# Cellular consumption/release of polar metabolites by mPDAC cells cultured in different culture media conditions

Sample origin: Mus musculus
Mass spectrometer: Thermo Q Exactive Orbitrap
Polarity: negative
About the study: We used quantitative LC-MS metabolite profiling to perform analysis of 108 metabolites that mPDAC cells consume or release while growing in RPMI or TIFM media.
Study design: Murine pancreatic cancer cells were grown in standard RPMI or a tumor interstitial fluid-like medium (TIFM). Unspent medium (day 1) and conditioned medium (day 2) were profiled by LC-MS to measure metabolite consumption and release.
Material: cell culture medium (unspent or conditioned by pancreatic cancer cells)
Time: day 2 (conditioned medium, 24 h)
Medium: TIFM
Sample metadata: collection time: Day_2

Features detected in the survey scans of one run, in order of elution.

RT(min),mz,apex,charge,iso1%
8.51,104.004,1.9e4,-,-
8.53,185.008,4.1e4,-,-
8.53,90.972,2.7e4,-,-
8.53,362.061,2.7e4,-,-
8.55,211.051,7.7e4,-,-
8.55,162.962,4.0e4,-,-
8.55,360.014,3.9e4,-,-
8.55,80.966,3.7e4,-,-
8.55,553.723,2.1e4,-,-
8.55,314.933,2.0e4,-,-
8.57,159.068,3.7e4,-,-
8.57,143.036,3.5e4,-,-
8.57,120.058,3.3e4,-,-
8.57,81.046,3.0e4,-,-
8.57,115.004,3.0e4,-,-
8.57,637.962,2.9e4,-,-
8.57,136.938,2.8e4,-,-
8.57,175.956,2.6e4,-,-
8.57,143.073,2.1e4,-,-
8.59,181.083,2.0e5,-,-
8.59,179.058,1.5e5,1,9
8.59,361.010,1.0e5,-,-
8.59,94.978,9.3e4,-,-
8.59,344.130,8.9e4,-,-
8.59,411.093,8.8e4,-,-
8.59,166.959,7.0e4,-,-
8.59,137.988,6.8e4,-,-
8.59,136.045,6.1e4,-,-
8.59,203.094,2.7e4,-,-
8.59,383.117,2.5e4,-,-
8.59,865.168,2.1e4,-,-
8.59,364.039,2.0e4,-,-
8.59,159.434,2.0e4,-,-
8.61,161.047,1.1e5,-,-
8.61,174.963,9.3e4,-,-
8.61,236.955,5.3e4,-,-
8.61,184.090,5.1e4,-,-
8.61,273.885,4.5e4,-,-
8.61,350.863,4.4e4,-,-
8.61,398.876,2.5e4,-,-
8.61,124.002,2.5e4,-,-
8.61,300.103,2.0e4,-,-
8.63,272.885,1.9e5,-,-
8.63,195.907,1.8e5,1,10
8.63,233.926,1.4e5,1,12
8.63,308.998,8.6e4,-,-
8.63,356.053,5.4e4,-,-
8.63,286.061,4.5e4,-,-
8.63,190.074,4.4e4,-,-
8.63,166.995,3.3e4,-,-
8.63,438.988,2.7e4,-,-
8.63,386.975,2.4e4,-,-
8.63,133.925,2.1e4,-,-
8.65,313.011,5.3e4,-,-
8.65,172.967,4.4e4,-,-
8.65,406.906,3.7e4,-,-
8.65,283.032,3.4e4,-,-
8.65,326.143,2.9e4,-,-
8.65,159.042,2.6e4,-,-
8.65,182.079,2.4e4,-,-
8.65,316.984,2.2e4,-,-
8.65,71.014,2.2e4,-,-
8.65,415.985,2.0e4,-,-
8.67,242.054,6.0e4,-,-
8.67,175.063,3.4e4,-,-
8.67,290.896,2.7e4,-,-
8.67,294.906,2.6e4,-,-
8.67,171.053,2.4e4,-,-
8.67,662.393,2.2e4,-,-
8.67,434.031,2.1e4,-,-
8.69,312.901,5.5e4,-,-
8.69,172.952,5.1e4,-,-
8.69,334.995,4.5e4,-,-
8.69,113.025,4.4e4,-,-
8.69,237.952,4.1e4,-,-
8.69,421.001,3.7e4,-,-
8.69,276.023,3.0e4,-,-
8.69,293.893,2.5e4,-,-
8.69,321.127,2.1e4,-,-
8.69,349.122,2.0e4,-,-
8.71,102.057,1.9e5,-,-
8.71,338.007,1.3e5,1,33
8.71,313.933,1.1e5,-,-
8.71,292.894,1.0e5,-,-
8.71,135.946,7.7e4,-,-
8.71,370.872,5.8e4,1,33
8.71,172.953,4.7e4,-,-
8.71,106.070,2.6e4,-,-
8.71,376.894,2.4e4,-,-
8.73,234.923,1.0e5,-,-
8.73,122.969,6.6e4,-,-
8.73,115.034,5.8e4,-,-
8.73,228.934,5.7e4,-,-
8.73,172.968,3.8e4,-,-
8.73,115.004,3.6e4,-,-
8.73,296.085,3.4e4,-,-
8.73,436.861,2.0e4,-,-
8.73,553.777,2.0e4,-,-
8.75,311.904,7.8e4,-,-
8.75,244.096,6.8e4,-,-
8.75,166.015,5.3e4,-,-
8.75,91.031,3.5e4,-,-
8.75,274.882,3.0e4,-,-
8.75,272.924,2.4e4,-,-
8.75,120.013,2.1e4,-,-
8.77,94.978,8.1e4,-,-
8.77,182.033,6.9e4,-,-
8.77,173.083,6.5e4,-,-
8.77,277.966,5.4e4,-,-
8.77,155.948,5.1e4,-,-
8.77,194.941,5.1e4,-,-
8.77,320.898,4.0e4,-,-
8.77,94.989,3.2e4,-,-
8.77,297.920,2.6e4,-,-
8.77,215.965,2.4e4,-,-
8.77,206.952,2.4e4,-,-
8.77,160.951,2.4e4,-,-
8.77,412.095,2.1e4,-,-
8.77,86.014,2.0e4,-,-
8.79,188.941,9.8e4,-,-
8.79,340.989,8.4e4,-,-
8.79,298.916,6.3e4,-,-
8.79,169.851,5.0e4,-,-
8.79,335.052,5.0e4,-,-
8.79,212.052,4.6e4,-,-
8.79,216.020,4.5e4,-,-
8.79,167.853,3.9e4,-,-
8.79,184.970,3.7e4,-,-
8.79,197.024,2.4e4,-,-
8.79,220.938,2.3e4,-,-
8.79,240.145,2.0e4,-,-
8.81,105.001,8.6e4,-,-
8.81,233.108,5.1e4,-,-
8.81,156.945,3.9e4,-,-
8.81,187.094,3.8e4,-,-
8.81,358.883,3.5e4,-,-
8.81,185.966,2.8e4,-,-
8.81,233.976,2.2e4,-,-
8.81,94.990,2.1e4,-,-
8.83,238.004,2.2e5,-,-
8.83,236.006,1.9e5,-,-
8.83,258.984,8.2e4,-,-
8.83,260.732,3.6e4,-,-
8.83,134.974,3.1e4,-,-
8.83,262.730,3.0e4,-,-
8.83,269.018,2.3e4,-,-
8.83,458.843,2.1e4,-,-
8.83,145.985,2.1e4,-,-
8.83,224.765,2.0e4,-,-
8.85,410.840,1.0e5,-,-
8.85,251.065,7.1e4,-,-
8.85,408.842,6.1e4,-,-
8.85,246.949,4.9e4,-,-
8.85,258.735,3.5e4,-,-
8.85,180.815,2.1e4,-,-
8.87,214.785,9.5e4,-,-
8.87,314.851,6.9e4,-,-
8.87,176.819,3.7e4,-,-
8.87,553.720,2.2e4,-,-
8.89,256.881,2.2e5,-,-
8.89,216.782,9.7e4,-,-
8.89,312.853,6.9e4,-,-
8.89,334.859,6.6e4,-,-
8.89,248.947,5.8e4,-,-
8.89,212.787,5.2e4,-,-
8.89,178.817,4.5e4,-,-
8.89,218.780,3.9e4,-,-
8.89,213.786,3.8e4,-,-
8.89,223.070,2.5e4,-,-
8.91,94.984,7.9e4,-,-
8.91,255.824,7.5e4,-,-
8.91,262.998,3.8e4,-,-
8.91,215.783,3.5e4,-,-
8.91,180.928,3.4e4,-,-
8.91,164.985,3.2e4,-,-
8.93,172.832,1.6e5,-,-
8.93,174.908,1.1e5,-,-
8.93,288.995,1.1e5,-,-
8.93,257.821,7.3e4,-,-
8.93,261.000,3.6e4,-,-
8.95,168.838,2.0e5,-,-
8.95,176.906,1.3e5,-,-
8.95,167.838,1.1e5,-,-
8.95,290.993,1.0e5,-,-
8.95,214.997,8.3e4,-,-
8.95,174.830,7.6e4,-,-
8.95,346.881,4.9e4,-,-
8.97,169.835,1.6e5,-,-
8.97,161.844,6.6e4,-,-
8.97,159.846,4.2e4,-,-
8.97,442.870,3.6e4,-,-
8.97,159.435,3.6e4,-,-
8.97,216.994,2.6e4,-,-
8.97,179.843,2.1e4,-,-
8.99,198.081,1.4e5,-,-
8.99,290.908,1.2e5,-,-
8.99,164.841,9.8e4,-,-
8.99,162.844,9.4e4,-,-
8.99,181.073,6.7e4,-,-
8.99,685.196,6.7e4,-,-
